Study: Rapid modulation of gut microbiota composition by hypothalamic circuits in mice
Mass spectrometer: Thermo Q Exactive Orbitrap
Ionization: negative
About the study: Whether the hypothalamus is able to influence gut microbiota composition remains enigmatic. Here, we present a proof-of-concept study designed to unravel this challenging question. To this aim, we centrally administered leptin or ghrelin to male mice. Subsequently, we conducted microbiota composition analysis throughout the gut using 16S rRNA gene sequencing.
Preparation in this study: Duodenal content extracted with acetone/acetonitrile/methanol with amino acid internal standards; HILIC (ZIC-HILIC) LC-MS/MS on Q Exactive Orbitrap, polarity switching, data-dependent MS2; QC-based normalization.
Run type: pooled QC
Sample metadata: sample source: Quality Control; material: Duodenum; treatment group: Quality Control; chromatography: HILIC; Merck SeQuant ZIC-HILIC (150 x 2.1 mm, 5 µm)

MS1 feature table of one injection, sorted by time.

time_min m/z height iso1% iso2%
6.25 229.0099 6.6e4 - -
6.25 525.2693 4.8e4 - -
6.25 145.0630 3.8e4 - -
6.25 151.9998 2.7e4 - -
6.25 690.3174 2.7e4 - -
6.31 509.2882 8.1e4 - -
6.31 467.3018 4.5e4 - -
6.31 740.5228 4.2e4 - -
6.36 91.0017 6.9e5 - -
6.36 507.2732 3.1e5 - -
6.36 515.3193 2.9e5 - -
6.36 433.2361 7.8e4 - -
6.36 453.2851 4.1e4 - -
6.36 205.0358 3.7e4 - -
6.36 401.2918 3.5e4 - -
6.41 128.5744 5.0e5 - -
6.41 216.0993 1.6e5 - -
6.41 141.0318 2.7e4 - -
6.41 239.0779 2.0e4 - -
6.47 528.2988 5.9e5 26 -
6.47 704.2981 4.1e5 - -
6.47 746.5141 3.6e5 63 -
6.47 774.5476 3.5e5 52 20
6.47 748.5311 1.5e5 37 -
6.47 778.5784 6.6e4 - -
6.52 483.2727 7.5e5 - -
6.52 189.0048 4.0e5 - -
6.52 508.2216 3.7e5 - -
6.52 168.9822 3.5e5 - -
6.52 722.5148 3.4e5 47 -
6.52 750.5477 3.1e5 40 -
6.52 222.0811 7.6e4 - -
6.52 140.9874 5.6e4 - -
6.52 192.0345 3.9e4 - -
6.52 243.0625 3.0e4 - -
6.58 790.5415 4.4e5 47 18
6.58 885.5524 3.3e5 52 -
6.58 764.5261 3.2e5 38 -
6.58 80.9655 3.2e5 - -
6.58 161.0103 1.3e5 - -
6.58 788.5256 9.6e4 - -
6.58 91.0126 6.4e4 - -
6.63 738.5090 6.9e5 47 -
6.63 762.5112 4.3e5 37 -
6.63 857.5213 2.3e5 46 -
6.69 91.9906 1.1e5 - -
6.69 302.5988 6.8e4 - -
6.69 325.2385 6.3e4 - -
6.69 304.2364 3.9e4 - -
6.69 144.0676 3.8e4 - -
6.69 423.2754 3.8e4 - -
6.74 740.5232 4.6e5 - -
6.85 79.9552 4.6e4 - -
6.85 270.7444 4.0e4 - -
6.91 833.5196 6.3e5 53 -
6.91 515.3195 5.6e5 - -
6.91 861.5526 3.7e5 64 -
6.91 128.8251 3.6e5 - -
6.91 271.1273 1.5e5 - -
6.91 91.9904 1.4e5 - -
6.91 79.9560 8.0e4 - -
6.91 79.9536 3.9e4 - -
6.96 514.3475 4.0e5 - -
6.96 514.5966 2.7e5 - -
6.96 287.6114 2.4e5 - -
6.96 91.0280 1.8e5 - -
6.96 496.2708 1.5e5 - -
6.96 375.2754 5.5e4 - -
7.01 706.3133 6.1e5 - -
7.01 248.0799 1.6e5 - -
7.01 218.0495 1.0e5 - -
7.01 177.0414 5.2e4 - -
7.01 90.9848 4.4e4 - -
7.07 528.2624 7.5e5 31 -
7.07 723.4802 1.6e5 90 -
7.12 68.9958 7.0e5 - -
7.12 305.0125 6.8e5 - -
7.12 281.0512 6.2e5 - -
7.12 318.9629 6.1e5 - -
7.12 85.0299 6.1e5 - -
7.12 134.8661 5.8e5 - -
7.12 208.9863 4.8e5 - -
7.12 297.0464 3.9e5 - -
7.12 320.9600 3.7e5 - -
7.12 342.2399 2.9e5 - -
7.12 136.8643 2.9e5 - -
7.12 83.0142 1.4e5 - -
7.12 374.2119 1.3e5 - -
7.12 162.9835 1.0e5 - -
7.12 144.9929 9.4e4 - -
7.12 337.0412 8.0e4 - -
7.12 292.0307 8.0e4 - -
7.12 183.0049 7.2e4 - -
7.12 352.9241 6.2e4 - -
7.12 354.9212 6.1e4 - -
7.12 144.0313 4.8e4 - -
7.12 182.9225 4.6e4 - -
7.18 358.0449 7.5e5 - -
7.18 86.0001 7.3e5 - -
7.18 182.9820 2.7e5 - -
7.18 210.9838 2.5e5 - -
7.18 91.0273 2.5e5 - -
7.18 66.0097 2.4e5 - -
7.18 83.0255 1.8e5 - -
7.18 124.9562 1.2e5 - -
7.18 409.2357 1.1e5 - -
7.18 171.0786 1.0e5 - -
7.18 178.9781 9.9e4 - -
7.18 113.0005 9.7e4 - -
7.18 103.0047 8.6e4 - -
7.18 437.2673 7.0e4 - -
7.18 133.0095 5.8e4 - -
7.18 109.0419 5.8e4 - -
7.18 63.5050 5.7e4 - -
7.18 128.9608 5.7e4 - -
7.18 137.0256 5.5e4 - -
7.18 183.0554 4.7e4 - -
7.18 84.0095 4.7e4 - -
7.18 159.0318 2.8e4 - -
7.24 178.8162 5.6e5 - -
7.24 221.0306 3.9e5 - -
7.24 176.8182 2.7e5 - -
7.24 180.8138 2.4e5 - -
7.24 340.2243 1.2e5 - -
7.24 439.2930 8.6e4 - -
7.24 229.0096 6.9e4 - -
7.24 92.0106 6.2e4 - -
7.24 122.0260 5.9e4 - -
7.24 244.9855 3.7e4 - -
7.24 423.2746 3.5e4 - -
7.29 254.9510 6.7e5 - -
7.29 222.7653 6.4e5 - -
7.29 810.5309 6.2e5 47 21
7.29 256.9489 5.9e5 - -
7.29 126.9236 5.7e5 - -
7.29 124.9256 4.9e5 - -
7.29 224.7633 4.6e5 - -
7.29 834.5293 3.7e5 - -
7.29 252.9352 2.2e5 - -
7.29 254.9332 2.1e5 - -
7.29 592.3632 9.1e4 - -
7.29 84.9912 8.4e4 - -
7.29 140.0365 7.0e4 - -
7.29 200.9954 6.3e4 - -
7.29 145.0630 5.5e4 - -
7.29 94.0121 4.6e4 - -
7.35 199.9974 7.0e5 17 -
7.35 187.0386 2.8e5 - -
7.35 90.9807 2.2e5 - -
7.35 328.2242 2.2e5 - -
7.35 305.0469 2.2e5 - -
7.35 214.0575 1.9e5 - -
7.35 241.9801 1.7e5 - -
7.35 249.0074 1.4e5 - -
7.35 152.9875 9.7e4 - -
7.35 138.0208 8.6e4 - -
7.35 80.9146 8.5e4 - -
7.35 308.0773 6.7e4 - -
7.35 114.9911 5.3e4 - -
7.35 194.9894 3.6e4 - -
7.40 303.0500 6.9e5 - -
7.40 315.0394 2.1e5 - -
7.40 759.5039 6.9e4 - -
7.40 281.2485 6.3e4 - -
7.40 144.9246 6.3e4 - -
7.40 327.2332 6.2e4 - -
7.40 172.0272 6.2e4 - -
7.40 325.2386 5.7e4 - -
7.40 190.0552 5.3e4 - -
7.40 255.2329 5.3e4 - -
7.40 168.9821 4.9e4 - -
7.40 191.9949 4.8e4 - -
7.40 110.0009 4.4e4 - -
7.40 84.9436 4.3e4 - -
7.40 178.0520 4.2e4 - -
7.40 156.0675 4.2e4 - -
7.40 173.0576 3.5e4 - -
7.46 503.1777 3.8e5 - -
7.46 160.0448 2.0e5 - -
7.46 182.9975 2.0e5 - -
7.46 279.2328 1.9e5 - -
7.46 399.2753 1.7e5 - -
7.46 135.0196 1.2e5 - -
7.46 172.0989 1.1e5 - -
7.46 165.0315 5.8e4 - -
7.46 117.0571 5.2e4 - -
7.46 91.0228 3.1e4 - -
7.51 283.0780 7.1e5 - -
7.51 266.0878 5.8e5 - -
7.51 207.9947 3.1e5 - -
7.51 256.0593 2.9e5 - -
7.51 228.9845 1.3e5 - -
7.51 213.0079 1.0e5 - -
7.51 674.3252 9.9e4 - -
7.51 133.0205 8.7e4 - -
7.51 144.0677 7.4e4 - -
7.51 125.0368 7.2e4 - -
7.51 116.9084 5.6e4 - -
7.51 160.0626 5.0e4 - -
7.51 114.0208 4.6e4 - -
